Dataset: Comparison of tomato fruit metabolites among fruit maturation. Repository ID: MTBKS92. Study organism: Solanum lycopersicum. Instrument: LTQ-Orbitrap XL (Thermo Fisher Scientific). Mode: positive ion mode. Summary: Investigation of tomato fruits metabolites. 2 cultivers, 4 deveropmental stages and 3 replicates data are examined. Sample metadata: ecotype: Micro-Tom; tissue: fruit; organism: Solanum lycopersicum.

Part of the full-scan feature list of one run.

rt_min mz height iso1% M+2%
20.92 888.495 1.5e5 46 -
20.92 116.728 1.5e5 - -
20.92 378.730 9.8e4 58 -
20.92 686.770 6.3e4 - -
20.92 920.326 5.6e4 169 -
20.92 737.817 4.5e4 - -
20.94 756.453 2.2e5 44 -
20.94 444.751 2.1e5 14 -
20.94 327.478 1.0e5 - -
20.94 355.102 8.8e4 - -
20.94 116.839 7.7e4 - -
20.94 577.878 7.1e4 - -
20.94 363.725 6.9e4 - -
20.94 1037.756 6.7e4 - -
20.94 608.898 6.7e4 103 -
20.94 297.704 6.6e4 - -
20.94 1160.448 4.4e4 156 -
20.94 913.346 4.2e4 - -
20.96 670.296 7.7e4 - -
20.96 726.442 3.9e4 - -
20.99 949.261 2.0e5 47 -
20.99 692.313 1.4e5 31 -
20.99 1050.288 7.2e4 64 -
20.99 534.161 6.2e4 - -
20.99 792.355 3.9e4 - -
21.01 163.039 1.4e5 - -
21.01 738.319 4.8e4 - -
21.01 434.354 4.5e4 - -
21.03 668.400 9.5e4 40 -
21.03 445.253 8.1e4 35 -
21.03 536.769 4.9e4 - -
21.06 612.411 1.0e5 - -
21.08 543.296 1.9e5 67 -
21.08 1068.559 1.2e5 59 -
21.08 571.292 1.1e5 64 -
21.08 548.307 9.3e4 45 -
21.08 536.249 6.5e4 - -
21.08 533.283 4.3e4 - -
21.08 450.358 4.3e4 - -
21.11 1032.538 7.9e4 65 -
21.14 534.248 3.9e4 - -
21.16 610.395 6.6e4 - -
21.16 480.743 3.8e4 - -
21.19 666.385 2.8e5 43 -
21.19 1284.586 1.8e5 63 26
21.19 1240.596 1.2e5 64 19
21.19 620.802 9.2e4 - -
21.19 539.775 7.7e4 49 -
21.19 171.102 4.9e4 - -
21.19 504.332 4.3e4 - -
21.19 209.154 4.2e4 - -
21.22 388.175 1.3e5 21 -
21.22 567.255 5.5e4 38 -
21.26 549.296 1.5e5 51 -
21.26 841.351 1.5e5 44 -
21.26 624.411 1.1e5 50 -
21.26 1080.559 8.0e4 62 -
21.26 857.346 4.8e4 - -
21.26 130.526 3.9e4 - -
21.28 857.271 6.4e4 49 -
21.31 550.228 1.1e5 36 -
21.34 144.066 5.7e4 - -
21.34 968.506 4.4e4 52 -
21.41 141.959 9.3e4 - -
21.44 1108.554 1.5e5 50 18
21.44 554.288 7.7e4 54 -
21.46 102.168 3.5e5 - -
21.46 563.294 2.3e5 54 -
21.46 634.395 9.0e4 40 -
21.46 490.353 5.5e4 - -
21.46 834.407 5.4e4 69 -
21.46 141.091 4.7e4 - -
21.48 388.139 9.4e4 - -
21.55 918.405 7.9e4 50 -
21.55 918.614 7.6e4 56 -
21.55 579.289 7.0e4 43 -
21.55 289.092 6.5e4 - -
21.55 918.384 5.9e4 71 -
21.55 327.488 5.9e4 - -
21.55 199.171 5.5e4 - -
21.57 378.730 2.2e5 39 -
21.57 470.747 1.6e5 46 -
21.57 297.704 1.3e5 - -
21.57 481.739 9.9e4 45 -
21.57 459.756 9.7e4 41 -
21.57 570.283 9.3e4 71 -
21.57 666.385 8.5e4 34 -
21.57 643.312 8.0e4 - -
21.57 784.448 6.5e4 29 -
21.57 327.481 6.0e4 - -
21.57 271.081 5.2e4 - -
21.59 102.279 3.3e5 - -
21.59 229.627 1.1e5 15 -
21.59 486.716 1.0e5 41 -
21.59 229.878 5.6e4 - -
21.59 629.817 3.8e4 - -
21.61 919.538 1.9e5 36 -
21.61 594.415 1.1e5 31 -
21.61 501.733 9.6e4 32 -
21.61 594.423 5.9e4 55 -
21.61 199.174 5.2e4 - -
21.61 319.489 5.2e4 51 -
21.61 102.391 4.9e4 - -
21.61 1012.512 4.7e4 61 -
21.61 918.751 3.9e4 - -
21.61 577.934 3.9e4 - -
21.63 643.814 6.1e4 - -
21.65 918.464 2.2e5 75 19
21.65 896.464 1.5e5 53 17
21.65 918.418 9.3e4 58 -
21.65 486.212 6.5e4 - -
21.65 812.443 5.5e4 42 -
21.65 594.378 4.7e4 - -
21.67 562.286 2.3e5 53 -
21.67 919.251 2.1e5 48 13
21.67 474.233 1.7e5 23 -
21.67 1106.538 1.1e5 66 -
21.67 918.598 8.0e4 44 -
21.67 488.337 6.0e4 37 -
21.67 199.177 5.5e4 - -
21.67 918.661 4.1e4 - -
21.69 682.838 7.7e4 75 -
21.69 478.734 4.4e4 - -
21.73 918.477 1.2e5 - -
21.73 439.196 1.2e5 26 -
21.73 341.243 6.1e4 - -
21.73 191.143 5.3e4 - -
21.73 891.495 5.2e4 40 -
21.73 197.117 4.9e4 - -
21.73 1364.670 3.8e4 73 -
21.78 199.180 4.6e4 - -
21.78 533.775 4.4e4 56 -
21.80 448.342 2.5e5 30 -
21.80 1066.543 1.3e5 50 19
21.80 677.282 1.2e5 32 -
21.80 452.749 5.7e4 45 -
21.83 1050.548 3.6e5 56 18
21.85 951.480 5.3e4 60 -
21.85 548.307 5.1e4 50 -
21.88 498.254 5.1e4 - -
21.88 327.472 4.0e4 - -
21.90 508.363 1.7e5 32 -
21.90 1126.564 1.5e5 53 21
21.90 482.759 9.7e4 61 -
21.90 199.181 5.8e4 - -
21.96 550.228 7.3e4 30 -
21.96 388.175 4.5e4 - -
21.99 464.249 4.0e4 - -
21.99 590.369 3.8e4 - -
22.02 488.337 1.6e5 32 -
22.02 607.320 7.6e4 59 -
22.02 296.106 6.9e4 - -
22.02 472.746 4.0e4 51 -
22.02 362.217 3.8e4 - -
22.05 199.180 7.3e4 - -
22.05 155.107 5.9e4 - -
22.05 576.302 5.6e4 57 -
22.05 473.754 4.3e4 - -
22.11 888.495 2.4e5 51 13
22.14 629.315 3.2e5 64 -
22.14 784.448 1.8e5 43 -
22.14 332.279 4.7e4 - -
22.14 1240.596 4.6e4 56 -
22.17 967.308 3.2e5 47 14
22.17 1138.564 2.8e5 49 17
22.17 490.353 1.4e5 34 -
22.17 526.293 6.6e4 58 -
22.17 124.015 4.1e4 - -
22.20 1030.522 8.8e4 61 -
22.20 574.374 7.5e4 44 -
22.20 687.320 6.6e4 61 -
22.20 524.278 5.4e4 63 -
22.20 488.759 4.1e4 - -
22.20 459.222 4.1e4 - -
22.20 592.315 3.8e4 78 -
22.23 933.266 1.5e5 40 -
22.23 374.160 5.5e4 - -
22.26 756.453 7.0e4 37 -
22.29 668.400 1.6e5 36 -
22.29 951.480 1.5e5 51 14
22.29 571.292 1.1e5 66 -
22.29 1124.548 5.6e4 52 -
22.29 157.086 3.8e4 - -
22.32 781.329 1.2e5 52 -
22.32 677.282 1.0e5 44 -
22.32 592.384 8.9e4 - -
22.32 1048.532 7.8e4 46 -
22.32 476.737 4.3e4 - -
22.35 686.265 1.5e5 36 -
22.35 533.775 1.4e5 57 -
22.35 521.129 9.2e4 26 -
22.35 1066.543 8.5e4 58 -
22.35 593.368 8.3e4 41 -
22.35 533.283 7.0e4 - -
22.35 713.812 6.7e4 60 -
22.35 610.395 4.9e4 - -
22.35 542.288 4.6e4 - -
22.35 1064.564 4.2e4 - -
22.37 541.299 1.8e5 51 -
22.37 571.284 8.0e4 28 -
